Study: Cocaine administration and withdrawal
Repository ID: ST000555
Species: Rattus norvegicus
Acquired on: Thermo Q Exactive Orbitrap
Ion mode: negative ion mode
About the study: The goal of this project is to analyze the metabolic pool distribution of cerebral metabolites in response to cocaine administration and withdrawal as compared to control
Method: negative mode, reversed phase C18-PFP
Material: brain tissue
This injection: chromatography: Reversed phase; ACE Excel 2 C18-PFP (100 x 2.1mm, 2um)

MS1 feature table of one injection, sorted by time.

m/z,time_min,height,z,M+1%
956.2,5.58,2.9e4,-,-
864.7,5.58,2.8e4,-,-
347.4,5.58,2.7e4,-,-
581.9,5.58,2.5e4,-,-
402.4,5.58,2.3e4,-,-
959.4,5.58,2.3e4,-,-
541.4,5.58,2.3e4,-,-
904.5,5.58,2.3e4,-,-
664.8,5.58,2.2e4,-,-
518.6,5.58,2.2e4,-,-
958.3,5.58,2.2e4,-,-
854.1,5.58,2.0e4,-,-
719.6,5.58,2.0e4,-,-
920.5,5.58,2.0e4,-,-
409.4,5.58,2.0e4,1,45
606.6,5.58,1.8e4,-,-
993.9,5.58,1.7e4,-,-
999.4,5.58,1.7e4,-,-
171.1,5.58,1.7e4,-,-
804.0,5.58,1.5e4,-,-
643.3,5.58,1.5e4,-,-
990.9,5.58,1.4e4,-,-
681.7,5.58,1.4e4,-,-
378.3,5.58,1.3e4,-,-
486.4,5.58,1.3e4,-,-
434.4,5.58,1.2e4,-,-
513.3,5.58,1.1e4,-,-
748.7,5.58,1.1e4,-,-
549.8,5.58,1.0e4,-,-
778.6,5.58,9.8e3,-,-
389.0,5.58,9.0e3,-,-
745.5,5.58,8.7e3,-,-
165.1,5.58,8.3e3,-,-
487.3,5.58,6.9e3,-,-
379.3,5.58,6.3e3,-,-
510.4,5.58,6.1e3,-,-
418.7,5.58,6.1e3,-,-
423.6,5.59,3.4e4,-,-
961.1,5.59,2.8e4,1,50
661.8,5.59,2.2e4,-,-
391.3,5.59,2.1e4,-,-
791.5,5.59,1.9e4,-,-
670.0,5.59,1.9e4,-,-
482.4,5.59,1.8e4,-,-
838.2,5.59,1.8e4,-,-
688.3,5.59,1.8e4,-,-
788.6,5.59,1.8e4,-,-
878.6,5.59,1.5e4,-,-
946.8,5.59,1.2e4,-,-
852.5,5.59,1.2e4,-,-
923.0,5.59,1.1e4,-,-
372.7,5.59,1.1e4,-,-
772.4,5.59,7.5e3,-,-
403.5,5.60,3.5e4,-,-
679.7,5.60,2.8e4,-,-
884.7,5.60,2.1e4,-,-
790.5,5.60,2.1e4,-,-
354.4,5.60,1.9e4,-,-
600.1,5.60,1.7e4,-,-
678.2,5.60,1.6e4,-,-
707.5,5.60,1.4e4,-,-
971.3,5.60,1.1e4,-,-
586.6,5.60,1.0e4,-,-
892.7,5.60,8.1e3,-,-
571.3,5.60,7.3e3,-,-
542.9,5.60,7.3e3,-,-
529.5,5.60,6.7e3,-,-
436.6,5.60,6.5e3,-,-
787.1,5.60,6.5e3,-,-
449.4,5.60,6.4e3,-,-
861.6,5.60,3.6e4,-,-
653.5,5.60,3.4e4,-,-
722.5,5.60,2.6e4,-,-
714.5,5.60,2.6e4,-,-
728.7,5.60,2.4e4,-,-
940.7,5.60,2.3e4,-,-
614.5,5.60,2.3e4,-,-
576.0,5.60,2.2e4,-,-
373.3,5.60,2.1e4,-,-
775.7,5.60,2.0e4,-,-
917.2,5.60,1.9e4,-,-
731.6,5.60,1.8e4,-,-
153.2,5.60,1.7e4,-,-
624.3,5.60,1.7e4,-,-
506.6,5.60,1.7e4,1,45
933.1,5.60,1.6e4,1,67
802.4,5.60,1.6e4,-,-
201.1,5.60,1.5e4,-,-
393.7,5.60,1.5e4,-,-
983.3,5.60,1.4e4,-,-
275.2,5.60,1.4e4,-,-
948.8,5.60,1.4e4,-,-
356.5,5.60,1.3e4,-,-
947.4,5.60,1.3e4,-,-
521.2,5.60,1.3e4,-,-
619.0,5.60,1.1e4,1,56
323.3,5.60,9.9e3,-,-
710.8,5.60,8.8e3,-,-
239.2,5.60,8.1e3,-,-
103.1,5.60,7.5e3,-,-
753.4,5.60,7.1e3,-,-
381.0,5.61,3.6e4,1,29
459.4,5.61,3.4e4,-,-
630.7,5.61,2.9e4,-,-
652.6,5.61,2.3e4,-,-
762.6,5.61,2.3e4,-,-
945.9,5.61,2.2e4,-,-
774.7,5.61,2.1e4,-,-
819.4,5.61,2.1e4,-,-
801.1,5.61,1.9e4,-,-
988.2,5.61,1.8e4,-,-
720.9,5.61,1.8e4,-,-
951.9,5.61,1.8e4,-,-
882.5,5.61,1.8e4,-,-
397.0,5.61,1.7e4,-,-
671.2,5.61,1.6e4,-,-
360.4,5.61,1.6e4,-,-
369.3,5.61,1.5e4,-,-
928.2,5.61,1.5e4,1,92
823.5,5.61,1.4e4,-,-
527.7,5.61,1.4e4,-,-
225.2,5.61,1.4e4,-,-
971.9,5.61,1.3e4,-,-
270.6,5.61,1.3e4,-,-
671.8,5.61,1.3e4,-,-
979.2,5.61,1.3e4,-,-
919.7,5.61,1.3e4,-,-
375.3,5.61,1.3e4,-,-
847.5,5.61,1.2e4,-,-
229.3,5.61,1.1e4,-,-
563.0,5.61,1.1e4,-,-
327.2,5.62,3.3e4,-,-
684.2,5.62,3.0e4,-,-
452.3,5.62,2.7e4,-,-
395.6,5.62,2.4e4,-,-
631.8,5.62,2.3e4,-,-
924.4,5.62,2.1e4,-,-
898.7,5.62,1.9e4,-,-
629.1,5.62,1.7e4,-,-
411.4,5.62,1.6e4,-,-
352.5,5.62,1.5e4,-,-
231.3,5.62,1.4e4,-,-
577.0,5.62,1.4e4,-,-
528.3,5.62,1.4e4,-,-
574.6,5.62,1.3e4,-,-
921.6,5.62,1.3e4,-,-
259.3,5.62,1.2e4,-,-
733.6,5.62,1.2e4,-,-
370.3,5.62,1.2e4,-,-
724.4,5.62,1.1e4,-,-
520.5,5.62,1.1e4,-,-
263.1,5.62,1.1e4,-,-
870.4,5.62,8.6e3,-,-
337.2,5.62,8.4e3,-,-
610.3,5.62,7.6e3,-,-
511.6,5.62,7.6e3,-,-
891.1,5.62,2.7e4,-,-
578.3,5.62,2.7e4,-,-
680.6,5.62,1.9e4,-,-
662.6,5.62,1.4e4,-,-
970.2,5.62,1.1e4,-,-
410.4,5.62,1.1e4,-,-
509.6,5.62,8.9e3,-,-
183.0,5.62,8.0e3,-,-
883.5,5.63,3.1e4,-,-
591.9,5.63,2.5e4,-,-
903.6,5.63,2.1e4,-,-
849.6,5.63,2.0e4,1,74
978.1,5.63,1.8e4,-,-
864.4,5.63,1.5e4,1,57
962.4,5.63,1.3e4,-,-
926.4,5.63,1.1e4,-,-
973.4,5.63,9.9e3,-,-
738.4,5.63,8.0e3,-,-
723.5,5.63,8.0e3,-,-
390.4,5.63,7.8e3,-,-
968.3,5.63,6.6e3,-,-
750.3,5.63,6.5e3,-,-
649.8,5.64,2.7e4,-,-
392.8,5.64,2.1e4,-,-
900.5,5.64,1.8e4,-,-
423.3,5.64,1.8e4,-,-
915.3,5.64,1.7e4,-,-
887.1,5.64,1.5e4,-,-
945.4,5.64,1.5e4,-,-
923.4,5.64,1.4e4,-,-
806.2,5.64,1.2e4,-,-
734.0,5.64,7.4e3,-,-
708.9,5.64,7.3e3,-,-
621.5,5.64,6.6e3,-,-
685.7,5.64,3.3e4,-,-
835.0,5.64,3.0e4,-,-
280.5,5.64,2.1e4,-,-
914.1,5.64,1.5e4,-,-
981.4,5.64,1.4e4,-,-
683.8,5.64,1.2e4,-,-
312.4,5.64,1.1e4,-,-
785.5,5.64,1.1e4,-,-
670.5,5.64,9.6e3,-,-
944.2,5.64,8.7e3,-,-
998.6,5.64,8.0e3,-,-
406.4,5.64,7.2e3,-,-
377.0,5.64,6.7e3,-,-
359.4,5.65,3.2e4,-,-
354.9,5.65,2.3e4,-,-
655.5,5.65,1.8e4,-,-
863.6,5.65,1.6e4,-,-
960.8,5.65,9.6e3,-,-
508.6,5.65,9.1e3,-,-
502.4,5.65,7.7e3,-,-
821.3,5.65,7.5e3,-,-
706.3,5.65,7.2e3,-,-
287.3,5.65,6.6e3,-,-
756.4,5.65,6.2e3,-,-
932.0,5.66,1.9e4,-,-
903.3,5.66,1.8e4,-,-
900.0,5.66,1.5e4,-,-
675.3,5.66,1.5e4,-,-
916.2,5.66,1.4e4,-,-
943.6,5.66,1.4e4,-,-
669.4,5.66,1.3e4,-,-
544.1,5.66,1.2e4,-,-
562.5,5.66,1.2e4,-,-
962.0,5.66,9.7e3,-,-
972.2,5.66,9.7e3,-,-
664.6,5.66,7.6e3,-,-
754.8,5.66,7.1e3,-,-
843.8,5.66,6.2e3,-,-
275.3,5.67,3.0e4,-,-
219.2,5.67,2.9e4,1,23
295.3,5.67,2.5e4,1,29
857.5,5.67,2.2e4,1,56
257.3,5.67,2.1e4,-,-
583.9,5.67,1.9e4,-,-
784.5,5.67,1.4e4,-,-
940.4,5.67,1.3e4,-,-
654.8,5.67,1.3e4,-,-
681.4,5.67,1.1e4,-,-
349.3,5.67,9.2e3,-,-
371.1,5.67,8.0e3,-,-
267.3,5.67,7.5e3,-,-
992.2,5.67,6.2e3,-,-
264.3,5.67,5.9e3,-,-
392.4,5.67,3.1e4,-,-
913.6,5.67,1.2e4,-,-
870.2,5.67,9.4e3,-,-
620.6,5.67,7.4e3,-,-
326.3,5.67,6.4e3,-,-
861.9,5.68,3.2e4,-,-
879.1,5.68,1.4e4,-,-
956.7,5.68,1.3e4,-,-
407.4,5.68,1.1e4,-,-
885.5,5.68,1.1e4,-,-
795.3,5.68,9.5e3,-,-
324.4,5.68,8.9e3,-,-
619.5,5.68,8.7e3,-,-
638.3,5.68,8.0e3,-,-
711.5,5.68,7.9e3,-,-
183.2,5.68,6.9e3,-,-
707.8,5.68,6.1e3,-,-
771.3,5.68,5.6e3,-,-
531.5,5.68,5.6e3,-,-
743.9,5.68,5.6e3,-,-
905.3,5.69,2.6e4,1,41
535.7,5.69,2.2e4,-,-
673.5,5.69,1.9e4,-,-
617.8,5.69,1.8e4,-,-
604.1,5.69,1.7e4,1,33
557.7,5.69,1.2e4,-,-
538.4,5.69,1.2e4,-,-
971.5,5.69,1.1e4,-,-
406.6,5.69,9.5e3,-,-
641.4,5.69,9.3e3,-,-
830.6,5.69,9.2e3,-,-
558.1,5.69,8.7e3,-,-
792.6,5.69,8.3e3,-,-
852.4,5.69,7.9e3,-,-
411.2,5.69,7.6e3,-,-
512.7,5.69,7.3e3,-,-
228.2,5.69,7.3e3,-,-
368.8,5.69,6.8e3,-,-
691.9,5.69,6.7e3,-,-
977.2,5.69,5.9e3,-,-
881.6,5.69,2.0e4,-,-
736.5,5.69,1.6e4,1,44
652.1,5.69,1.0e4,-,-
895.7,5.69,9.8e3,-,-
963.2,5.69,7.8e3,-,-
228.9,5.69,7.7e3,-,-
867.3,5.69,7.7e3,-,-
799.4,5.69,7.7e3,-,-
966.4,5.69,7.5e3,-,-
908.7,5.69,7.0e3,-,-
741.8,5.69,6.0e3,-,-
686.5,5.70,3.2e4,1,55
817.9,5.70,2.1e4,-,-
939.4,5.70,1.6e4,-,-
887.6,5.70,1.5e4,-,-
896.5,5.70,1.4e4,-,-
794.2,5.70,1.0e4,-,-
846.1,5.70,9.4e3,-,-
805.5,5.70,8.6e3,-,-
841.2,5.70,7.9e3,-,-
801.7,5.70,7.3e3,-,-
911.0,5.70,7.2e3,-,-
900.7,5.71,2.3e4,-,-
818.8,5.71,2.1e4,-,-
594.1,5.71,1.5e4,-,-
871.4,5.71,1.5e4,-,-
820.7,5.71,1.1e4,1,56
679.1,5.71,9.3e3,-,-
967.9,5.71,9.1e3,-,-
847.9,5.71,8.5e3,-,-
593.4,5.71,8.1e3,-,-
306.3,5.71,8.0e3,-,-
744.4,5.71,7.9e3,-,-
814.4,5.71,7.7e3,-,-
837.6,5.72,3.0e4,-,-
932.4,5.72,1.6e4,-,-
251.2,5.72,1.6e4,-,-
692.6,5.72,1.3e4,-,-
927.9,5.72,1.2e4,-,-
893.5,5.72,1.2e4,-,-
848.6,5.72,1.1e4,-,-
973.7,5.72,1.1e4,-,-
698.5,5.72,1.0e4,-,-
580.4,5.72,1.0e4,-,-
410.6,5.72,9.8e3,-,-
983.0,5.72,9.7e3,-,-
854.6,5.72,9.1e3,-,-
985.1,5.72,9.0e3,-,-
677.8,5.72,9.0e3,-,-
355.2,5.72,8.4e3,-,-
270.3,5.72,8.3e3,-,-
966.7,5.72,7.7e3,-,-
707.1,5.72,7.7e3,-,-
623.7,5.72,6.9e3,-,-
839.9,5.72,6.8e3,-,-
523.4,5.72,6.1e3,-,-
798.1,5.72,2.1e4,-,-
335.4,5.72,1.6e4,-,-
964.8,5.72,1.4e4,-,-
566.7,5.72,1.3e4,-,-
245.2,5.72,1.1e4,-,-
671.0,5.72,9.5e3,-,-
829.3,5.72,7.7e3,-,-
703.6,5.72,7.1e3,-,-
746.8,5.72,5.7e3,-,-
946.3,5.73,1.1e4,1,85
916.4,5.73,9.4e3,-,-
682.1,5.73,9.0e3,-,-
975.6,5.73,6.0e3,-,-
373.5,5.73,5.7e3,-,-
980.5,5.74,3.2e4,-,-
979.4,5.74,2.5e4,-,-
956.4,5.74,2.4e4,-,-
575.5,5.74,2.0e4,-,-
681.6,5.74,1.6e4,-,-
964.2,5.74,1.3e4,-,-
683.0,5.74,9.3e3,-,-
805.1,5.74,8.7e3,-,-
665.8,5.74,7.3e3,-,-
543.8,5.75,2.1e4,-,-
689.6,5.75,1.6e4,-,-
337.4,5.75,1.4e4,-,-
598.0,5.75,1.1e4,-,-
293.3,5.75,9.8e3,-,-
886.4,5.75,8.9e3,-,-
815.5,5.75,7.8e3,-,-
539.6,5.75,7.4e3,-,-
375.1,5.75,6.4e3,-,-
771.3,5.75,6.1e3,-,-
765.7,5.75,6.1e3,-,-
336.4,5.75,3.0e4,-,-
901.1,5.75,2.5e4,-,-
617.4,5.75,2.3e4,-,-
818.2,5.75,1.9e4,-,-
716.9,5.75,1.9e4,-,-
710.5,5.75,1.6e4,1,37
699.5,5.75,1.1e4,-,-
395.3,5.75,1.0e4,-,-
625.9,5.75,1.0e4,-,-
609.3,5.75,7.6e3,-,-
429.1,5.75,7.1e3,-,-
670.3,5.75,6.0e3,-,-
632.7,5.76,3.0e4,-,-
684.9,5.76,2.0e4,-,-
806.7,5.76,1.8e4,-,-
711.5,5.76,1.4e4,-,-
701.6,5.76,1.1e4,-,-
348.4,5.76,9.8e3,-,-
734.5,5.76,8.6e3,-,-
493.4,5.76,8.3e3,-,-
654.3,5.76,8.2e3,-,-
671.8,5.76,8.1e3,-,-
616.5,5.76,7.1e3,-,-
727.4,5.76,6.8e3,-,-
275.3,5.76,6.3e3,-,-
496.4,5.77,2.0e4,-,-
709.3,5.77,1.9e4,-,-
